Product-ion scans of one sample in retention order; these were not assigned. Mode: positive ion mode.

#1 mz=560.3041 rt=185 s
560.3124 [100%]
560.3057 [87%]
501.2296 [5%]
528.4124 [5%]

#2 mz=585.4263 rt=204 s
585.4238 [100%]
585.4307 [59%]
199.1472 [9%]
567.4086 [9%]
60.0690 [4%]

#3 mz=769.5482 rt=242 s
769.5491 [100%]
769.5373 [72%]
104.1036 [5%]

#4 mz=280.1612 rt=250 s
280.1635 [100%]
149.0233 [90%]
280.1587 [87%]
150.0236 [77%]
150.0271 [69%]
206.0872 [44%]
206.0933 [40%]
150.0323 [23%]
205.0885 [15%]
205.0824 [13%]

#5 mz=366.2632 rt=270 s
88.1123 [100%]
366.2657 [61%]
88.1097 [50%]
88.1150 [50%]
101.0612 [4%]
115.0794 [4%]
210.1799 [4%]

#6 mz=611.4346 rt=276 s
611.4298 [100%]
611.4403 [89%]
418.3820 [45%]
609.2831 [23%]
281.0457 [22%]
418.3647 [22%]

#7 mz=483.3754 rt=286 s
483.3765 [100%]
483.3827 [54%]
474.8717 [43%]
474.8625 [32%]
474.8471 [21%]
474.8563 [14%]
474.8779 [14%]
173.1169 [7%]
340.2226 [7%]
459.2749 [7%]
466.3571 [7%]
475.3922 [7%]

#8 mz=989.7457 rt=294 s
989.7394 [100%]
989.7483 [50%]
117.1133 [4%]
346.0386 [4%]
719.8798 [4%]
723.3868 [4%]
773.5253 [4%]
792.2875 [4%]
803.8906 [4%]
835.8206 [4%]
883.9172 [4%]
889.0073 [4%]
891.5789 [4%]
893.6346 [4%]
898.7018 [4%]
905.6191 [4%]
905.6786 [4%]
927.6744 [4%]

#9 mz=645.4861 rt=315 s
645.4907 [100%]
645.4799 [61%]
265.1611 [5%]
317.7086 [5%]
585.1464 [5%]

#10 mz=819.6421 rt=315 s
819.6535 [100%]
819.6333 [45%]
757.8626 [11%]
164.9144 [5%]

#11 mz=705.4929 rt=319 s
705.4968 [100%]
705.4893 [60%]
129.1023 [5%]
149.0405 [5%]
569.1593 [5%]
573.0321 [5%]
585.4709 [5%]
599.9106 [5%]
623.0420 [5%]
645.3218 [5%]

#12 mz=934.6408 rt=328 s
934.6322 [100%]
934.6451 [75%]
934.6537 [67%]
434.7763 [4%]
527.3120 [4%]
637.3076 [4%]
700.9263 [4%]
749.4150 [4%]
787.4702 [4%]
796.5359 [4%]
805.4891 [4%]
810.7025 [4%]
812.8723 [4%]

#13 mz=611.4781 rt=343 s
611.4700 [100%]
59.0624 [50%]

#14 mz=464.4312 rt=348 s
464.4369 [100%]
447.4015 [95%]
464.4247 [72%]
447.4105 [67%]
447.4165 [67%]
447.1147 [28%]
447.4314 [22%]
74.0969 [17%]
195.1237 [17%]

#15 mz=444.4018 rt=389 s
427.3723 [100%]
427.3810 [71%]
444.4067 [48%]
427.3606 [42%]
444.3978 [42%]
427.3957 [36%]
185.1153 [32%]
315.2531 [32%]
185.1115 [26%]
185.1192 [26%]
203.1245 [19%]
297.2401 [16%]
315.2606 [16%]
427.4015 [16%]

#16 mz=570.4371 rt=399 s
570.4414 [100%]
59.0571 [8%]
119.0926 [8%]
419.3284 [8%]
422.9499 [8%]
449.8920 [8%]
465.9154 [8%]
469.3466 [8%]
478.3672 [8%]
482.9175 [8%]

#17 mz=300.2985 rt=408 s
283.1675 [100%]
283.1746 [83%]
283.1841 [45%]
283.1627 [39%]
300.2948 [22%]
300.3021 [22%]
177.1179 [17%]
133.0880 [11%]
289.2795 [5%]

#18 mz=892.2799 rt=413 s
892.2531 [100%]
892.2827 [86%]
892.2742 [83%]
892.2657 [76%]
892.5359 [24%]
892.2362 [21%]
892.3248 [21%]
892.5485 [18%]
892.2278 [10%]
892.5190 [10%]
892.5570 [10%]
891.9450 [7%]
892.0927 [7%]
892.1982 [7%]
892.4979 [7%]
892.6752 [7%]

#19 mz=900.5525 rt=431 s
900.5517 [100%]
900.5644 [54%]
623.5071 [34%]
623.4966 [25%]
883.5163 [25%]
883.5289 [25%]
623.4824 [17%]
883.5457 [17%]
623.4895 [14%]

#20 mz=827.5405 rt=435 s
827.5322 [100%]
827.5525 [57%]
827.5403 [50%]
184.0745 [4%]

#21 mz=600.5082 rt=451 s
600.5088 [100%]
600.5019 [90%]
600.5157 [73%]
583.4995 [6%]
187.1544 [3%]
203.1725 [3%]
327.2555 [3%]
367.8900 [3%]
471.9848 [3%]
494.9475 [3%]
496.9612 [3%]

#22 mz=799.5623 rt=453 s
799.5677 [100%]
799.5598 [94%]
184.0688 [8%]

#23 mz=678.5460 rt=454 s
678.5437 [100%]
149.9733 [5%]
184.0631 [5%]
186.0813 [5%]
419.0328 [5%]
494.9384 [5%]
512.9916 [5%]
574.7311 [5%]
574.7921 [5%]
578.0621 [5%]
599.4952 [5%]
600.6616 [5%]
616.7029 [5%]
616.9240 [5%]
617.1802 [5%]

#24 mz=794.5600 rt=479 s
794.5491 [100%]
794.5610 [95%]
757.5691 [20%]
757.5341 [15%]
757.5263 [10%]

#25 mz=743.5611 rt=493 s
571.5552 [100%]
743.5508 [67%]
571.5620 [58%]
571.5349 [46%]
743.5623 [46%]
571.5416 [42%]
571.5687 [25%]
689.5447 [17%]
689.5856 [17%]
570.5490 [13%]

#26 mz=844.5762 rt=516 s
844.5637 [100%]
844.5720 [92%]
844.5843 [78%]
744.5419 [13%]
198.0717 [3%]

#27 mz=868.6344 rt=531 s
868.6428 [100%]
868.6220 [96%]
810.5782 [86%]
810.5862 [66%]
810.5983 [62%]
810.5460 [35%]

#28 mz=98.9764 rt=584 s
98.9760 [100%]
98.9732 [70%]
54.9897 [9%]
96.9956 [5%]
54.9855 [4%]
58.0733 [4%]
57.0560 [2%]
72.0538 [2%]
80.9730 [2%]
80.9807 [2%]

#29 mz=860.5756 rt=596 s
860.5780 [100%]
860.5656 [83%]
775.6044 [29%]

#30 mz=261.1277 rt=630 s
261.1296 [100%]
261.1250 [96%]
261.1273 [84%]
200.0152 [8%]
71.0911 [4%]
113.0648 [4%]
127.1097 [4%]
133.1028 [4%]
141.9766 [4%]
143.1000 [4%]
149.0215 [4%]
157.0204 [4%]
158.9009 [4%]
159.9606 [4%]
163.1464 [4%]
172.9386 [4%]
177.1275 [4%]
191.1068 [4%]
201.9642 [4%]
201.9682 [4%]
201.9722 [4%]
202.9613 [4%]
216.9337 [4%]

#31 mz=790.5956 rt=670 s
790.5847 [100%]
790.6005 [95%]
732.6108 [28%]
732.5917 [20%]
732.5994 [20%]
732.6262 [16%]
788.1513 [8%]

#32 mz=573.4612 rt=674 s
573.4657 [100%]
573.4589 [64%]
59.0658 [32%]
59.0734 [4%]
283.1917 [4%]
332.9395 [4%]
373.9753 [4%]
440.3711 [4%]
471.1022 [4%]
503.1834 [4%]
515.4081 [4%]
528.7309 [4%]
529.9272 [4%]
532.0891 [4%]
556.4265 [4%]

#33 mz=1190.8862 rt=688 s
1190.8889 [100%]
1190.8743 [63%]
808.5795 [26%]
786.5979 [22%]
808.5554 [22%]
786.6058 [17%]
808.5635 [17%]
808.5956 [14%]
787.5968 [10%]
809.5883 [10%]

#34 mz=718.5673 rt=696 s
718.5655 [100%]
718.5731 [99%]
178.1147 [6%]
184.0637 [6%]
241.1504 [6%]
537.3695 [6%]
577.5032 [6%]
603.5268 [6%]
658.8021 [6%]
665.7615 [6%]
674.2535 [6%]
674.7122 [6%]

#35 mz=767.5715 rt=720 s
767.5791 [100%]
86.0950 [5%]
683.7328 [5%]
708.5292 [5%]
718.6025 [5%]
727.3287 [5%]
743.4398 [5%]
747.5714 [5%]

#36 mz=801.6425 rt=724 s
801.6311 [100%]
801.6511 [56%]
801.6431 [45%]
747.6127 [17%]
89.0699 [5%]
741.9446 [5%]
744.5677 [5%]
747.5509 [5%]

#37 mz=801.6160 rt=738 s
801.6202 [100%]
801.6122 [93%]
796.6436 [13%]
796.5957 [9%]
184.0651 [4%]

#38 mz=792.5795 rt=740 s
792.5839 [100%]
610.4416 [3%]
731.1657 [3%]
732.7405 [3%]
732.7941 [3%]
732.8706 [3%]
733.5172 [3%]

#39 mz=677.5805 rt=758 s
677.5768 [100%]
677.5842 [85%]
59.0668 [20%]
59.0603 [15%]
511.7834 [5%]
511.9144 [5%]
571.8832 [5%]
601.5491 [5%]
616.1143 [5%]
619.5454 [5%]
633.3830 [5%]
633.9592 [5%]
636.4091 [5%]

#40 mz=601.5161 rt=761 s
601.5210 [100%]
601.5037 [93%]
601.5314 [71%]
601.5106 [67%]
601.4482 [29%]
601.4413 [25%]
601.4760 [25%]
601.4863 [21%]
601.4309 [17%]
601.5487 [17%]
601.4621 [13%]
601.9299 [13%]
601.2853 [8%]
601.3339 [8%]
601.3754 [8%]
601.4101 [8%]

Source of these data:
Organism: Homo sapiens
Preparation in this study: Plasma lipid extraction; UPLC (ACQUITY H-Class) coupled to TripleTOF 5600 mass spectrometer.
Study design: Plasma lipidomics of women with cervical intraepithelial neoplasia grades 1 and 2/3, cervical cancer, and healthy controls. The study asks how plasma lipids change along progression from normal to precancer to cancer.
Clinical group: cervical intraepithelial neoplasia grade 2/3
Material: plasma
Data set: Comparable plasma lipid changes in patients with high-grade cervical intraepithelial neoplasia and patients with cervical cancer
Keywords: Cervical cancer, Lipid metabolism
